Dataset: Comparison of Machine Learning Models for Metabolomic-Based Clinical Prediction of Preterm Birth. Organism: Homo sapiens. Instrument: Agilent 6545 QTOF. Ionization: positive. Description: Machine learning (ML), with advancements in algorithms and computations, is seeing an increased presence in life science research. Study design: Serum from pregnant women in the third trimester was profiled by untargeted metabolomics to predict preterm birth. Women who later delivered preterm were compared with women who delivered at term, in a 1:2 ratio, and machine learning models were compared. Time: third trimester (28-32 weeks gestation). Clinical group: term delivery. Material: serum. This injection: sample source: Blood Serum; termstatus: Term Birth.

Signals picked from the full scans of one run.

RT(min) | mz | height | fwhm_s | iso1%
0.73 | 74.032 | 7.5e2 | 3 | -
0.74 | 68.982 | 1.3e3 | 4 | -
0.74 | 74.531 | 9.3e2 | 3 | -
0.75 | 91.014 | 3.1e3 | 3 | -
0.75 | 168.025 | 1.4e3 | 3 | -
0.75 | 82.014 | 7.3e2 | 3 | -
0.75 | 161.029 | 5.5e2 | 3 | -
0.75 | 126.999 | 2.1e3 | 3 | -
0.75 | 157.083 | 1.1e3 | 26 | -
0.75 | 223.988 | 6.3e2 | 3 | -
0.76 | 66.018 | 1.4e3 | 3 | -
0.76 | 133.097 | 2.0e3 | 2 | -
0.77 | 130.086 | 2.7e3 | 2 | -
0.77 | 116.070 | 1.6e3 | 2 | -
0.77 | 309.164 | 1.3e3 | 2 | -
0.77 | 146.081 | 5.9e2 | 2 | -
0.77 | 295.149 | 5.3e2 | 1 | -
0.78 | 156.077 | 1.5e3 | 4 | -
0.78 | 310.185 | 9.3e2 | 2 | -
0.78 | 272.944 | 1.7e3 | 2 | -
0.78 | 204.957 | 1.2e3 | 2 | -
0.78 | 408.917 | 8.0e2 | 3 | -
0.78 | 243.940 | 5.9e2 | 3 | -
0.79 | 340.930 | 7.0e2 | 3 | -
0.80 | 189.160 | 2.7e3 | 4 | -
0.80 | 169.095 | 1.5e3 | 4 | -
0.80 | 463.024 | 5.6e2 | 3 | -
0.81 | 212.040 | 7.9e2 | 4 | -
0.82 | 327.050 | 2.7e3 | 3 | -
0.82 | 177.060 | 1.5e3 | 3 | -
0.82 | 259.063 | 1.1e3 | 3 | -
0.82 | 804.841 | 1.0e3 | 2 | -
0.82 | 106.950 | 6.5e2 | 3 | -
0.82 | 906.823 | 3.6e3 | 2 | 11
0.82 | 974.810 | 2.2e3 | 3 | -
0.82 | 668.867 | 1.2e3 | 2 | -
0.82 | 736.854 | 1.1e3 | 2 | -
0.82 | 378.898 | 9.9e2 | 3 | -
0.82 | 446.886 | 9.7e2 | 3 | -
0.82 | 600.879 | 8.8e2 | 2 | -
0.82 | 872.829 | 6.9e2 | 2 | -
0.82 | 200.040 | 6.3e2 | 3 | -
0.82 | 940.816 | 6.0e2 | 2 | -
0.83 | 242.924 | 4.0e3 | 3 | -
0.83 | 448.178 | 2.9e3 | 1 | -
0.83 | 310.911 | 7.3e2 | 3 | -
0.83 | 514.872 | 6.2e2 | 2 | -
0.83 | 484.052 | 3.3e3 | 3 | -
0.83 | 221.018 | 3.2e3 | 4 | -
0.83 | 454.202 | 9.6e2 | 1 | -
0.83 | 552.039 | 9.2e2 | 2 | -
0.83 | 298.064 | 6.1e2 | 4 | -
0.83 | 198.974 | 5.4e2 | 2 | -
0.83 | 302.073 | 5.3e2 | 3 | -
0.83 | 620.026 | 5.3e2 | 2 | -
0.84 | 488.870 | 2.3e3 | 2 | -
0.84 | 624.845 | 2.2e3 | 1 | -
0.84 | 556.857 | 2.1e3 | 1 | -
0.84 | 692.832 | 2.0e3 | 1 | -
0.85 | 420.883 | 3.7e3 | 2 | -
0.85 | 352.896 | 3.2e3 | 1 | -
0.85 | 284.909 | 1.2e3 | 2 | -
0.85 | 478.842 | 1.0e3 | 1 | -
0.85 | 354.893 | 9.1e2 | 1 | -
0.85 | 410.854 | 1.4e3 | 2 | -
0.85 | 342.867 | 1.0e3 | 2 | -
0.85 | 232.896 | 8.8e2 | 2 | -
0.85 | 412.852 | 7.2e2 | 2 | -
0.85 | 468.813 | 6.5e2 | 2 | -
0.86 | 274.880 | 8.0e2 | 2 | -
0.86 | 400.826 | 6.9e2 | 2 | -
0.86 | 402.823 | 6.9e2 | 2 | -
0.86 | 406.036 | 6.7e2 | 3 | -
0.86 | 364.052 | 8.9e2 | 3 | -
0.87 | 605.180 | 4.1e3 | 3 | -
0.87 | 208.890 | 1.2e3 | 3 | -
0.87 | 553.165 | 5.9e2 | 3 | -
0.88 | 206.893 | 1.9e3 | 3 | -
0.88 | 264.852 | 7.3e2 | 2 | -
0.88 | 266.849 | 7.2e2 | 2 | -
0.91 | 90.091 | 3.0e3 | 3 | -
0.91 | 383.114 | 2.0e3 | 8 | -
0.91 | 193.155 | 8.3e2 | 1 | -
0.91 | 129.102 | 1.4e3 | 7 | -
0.91 | 314.778 | 1.3e3 | 3 | -
0.91 | 219.026 | 1.3e3 | 5 | -
0.91 | 374.733 | 1.1e3 | 3 | -
0.91 | 316.775 | 9.4e2 | 3 | -
0.91 | 96.922 | 8.2e2 | 5 | -
0.91 | 299.243 | 5.3e2 | 6 | -
0.92 | 430.694 | 9.3e2 | 3 | -
0.92 | 432.692 | 9.0e2 | 4 | -
0.92 | 152.022 | 8.0e2 | 4 | -
0.92 | 312.781 | 7.3e2 | 3 | -
0.92 | 249.106 | 7.0e2 | 17 | -
0.92 | 370.739 | 6.7e2 | 4 | -
0.92 | 189.135 | 6.6e2 | 1 | -
0.92 | 490.650 | 6.2e2 | 3 | -
0.92 | 494.840 | 5.6e2 | 5 | -
0.92 | 154.058 | 5.3e2 | 6 | -
0.92 | 256.820 | 3.1e3 | 4 | -
0.92 | 196.864 | 1.6e3 | 5 | -
0.93 | 80.947 | 3.5e3 | 6 | -
0.93 | 254.823 | 2.3e3 | 4 | -
0.93 | 198.862 | 1.7e3 | 4 | -
0.93 | 372.737 | 1.3e3 | 4 | -
0.93 | 258.817 | 1.3e3 | 4 | -
0.93 | 82.945 | 9.5e2 | 8 | -
0.93 | 191.040 | 8.9e2 | 6 | -
0.93 | 318.968 | 8.9e2 | 7 | -
0.93 | 160.035 | 5.7e2 | 7 | -
0.94 | 396.007 | 1.0e3 | 7 | -
0.94 | 219.169 | 9.2e2 | 5 | -
0.94 | 74.096 | 1.3e3 | 4 | -
0.94 | 320.965 | 7.3e2 | 6 | -
0.94 | 376.927 | 7.0e2 | 7 | -
0.94 | 237.051 | 5.3e2 | 7 | -
0.95 | 271.214 | 9.9e2 | 6 | -
0.95 | 378.923 | 7.7e2 | 6 | -
0.95 | 455.963 | 6.2e2 | 6 | -
0.96 | 214.141 | 3.3e3 | 3 | -
0.96 | 277.212 | 1.4e3 | 3 | -
0.96 | 116.107 | 1.0e3 | 8 | -
0.96 | 153.102 | 9.6e2 | 5 | -
0.96 | 162.050 | 9.3e2 | 4 | -
0.96 | 261.011 | 9.2e2 | 9 | -
0.96 | 175.146 | 7.5e2 | 5 | -
0.96 | 398.004 | 6.8e2 | 7 | -
0.96 | 174.149 | 4.1e3 | 5 | -
0.96 | 143.117 | 9.7e2 | 5 | -
0.96 | 172.133 | 7.7e2 | 6 | -
0.96 | 99.091 | 7.3e2 | 3 | -
0.96 | 251.196 | 5.4e2 | 3 | -
0.97 | 158.153 | 1.7e3 | 8 | -
0.97 | 102.127 | 1.0e3 | 6 | -
0.97 | 215.175 | 7.5e2 | 4 | -
0.97 | 365.299 | 7.3e2 | 4 | -
0.97 | 184.107 | 7.2e2 | 7 | -
0.97 | 276.216 | 1.6e3 | 5 | -
0.97 | 123.091 | 1.1e3 | 4 | -
0.97 | 176.127 | 1.1e3 | 8 | -
0.97 | 215.139 | 8.9e2 | 8 | -
0.97 | 270.957 | 7.6e2 | 4 | -
0.97 | 178.086 | 6.7e2 | 7 | -
0.98 | 158.117 | 1.7e3 | 7 | -
0.98 | 204.055 | 1.4e3 | 15 | -
0.98 | 302.125 | 1.1e3 | 7 | -
0.98 | 217.154 | 9.8e2 | 8 | -
0.98 | 141.069 | 7.3e2 | 14 | -
0.98 | 236.997 | 5.6e2 | 4 | -
0.98 | 180.101 | 1.5e3 | 6 | -
0.98 | 208.154 | 1.0e3 | 5 | -
0.98 | 242.100 | 5.7e2 | 4 | -
0.99 | 213.123 | 2.0e3 | 7 | -
0.99 | 169.058 | 9.9e2 | 10 | -
0.99 | 147.120 | 7.0e2 | 3 | -
0.99 | 146.092 | 5.9e2 | 3 | -
0.99 | 119.089 | 2.8e3 | 12 | -
0.99 | 102.091 | 8.5e2 | 10 | -
0.99 | 537.193 | 6.0e2 | 6 | -
0.99 | 228.126 | 5.8e2 | 7 | -
1.00 | 182.081 | 1.9e3 | 8 | -
1.00 | 178.107 | 1.8e3 | 11 | -
1.00 | 168.076 | 5.9e2 | 20 | -
1.01 | 170.079 | 9.5e2 | 9 | -
1.01 | 174.013 | 7.2e2 | 4 | -
1.02 | 154.084 | 1.7e3 | 9 | -
1.02 | 110.071 | 6.9e2 | 10 | -
1.02 | 173.092 | 4.1e3 | 8 | 8
1.02 | 120.065 | 1.3e3 | 14 | -
1.02 | 152.069 | 8.9e2 | 10 | -
1.02 | 320.157 | 8.4e2 | 8 | -
1.02 | 212.089 | 8.0e2 | 9 | -
1.02 | 156.138 | 7.3e2 | 10 | -
1.03 | 169.035 | 2.8e3 | 8 | -
1.03 | 241.154 | 2.0e3 | 7 | -
1.03 | 147.076 | 1.9e3 | 15 | -
1.03 | 198.073 | 1.6e3 | 10 | -
1.03 | 260.113 | 1.5e3 | 10 | -
1.03 | 240.083 | 8.6e2 | 9 | -
1.03 | 159.027 | 7.2e2 | 10 | -
1.03 | 70.065 | 7.1e2 | 11 | -
1.03 | 261.093 | 6.9e2 | 9 | -
1.03 | 244.078 | 6.9e2 | 10 | -
1.03 | 346.120 | 6.7e2 | 10 | -
1.03 | 133.031 | 6.6e2 | 8 | -
1.03 | 152.031 | 6.3e2 | 12 | -
1.03 | 150.058 | 2.7e3 | 8 | -
1.03 | 186.112 | 2.1e3 | 8 | -
1.03 | 291.104 | 1.6e3 | 8 | 16
1.03 | 219.083 | 1.2e3 | 8 | -
1.03 | 202.108 | 7.2e2 | 10 | -
1.03 | 174.114 | 6.5e2 | 8 | -
1.03 | 209.089 | 6.0e2 | 9 | -
1.04 | 130.086 | 3.8e3 | 9 | -
1.04 | 186.087 | 3.5e3 | 8 | -
1.04 | 188.128 | 2.0e3 | 10 | -
1.04 | 190.107 | 1.2e3 | 10 | -
1.04 | 156.063 | 1.2e3 | 10 | -
1.04 | 204.123 | 1.0e3 | 9 | -
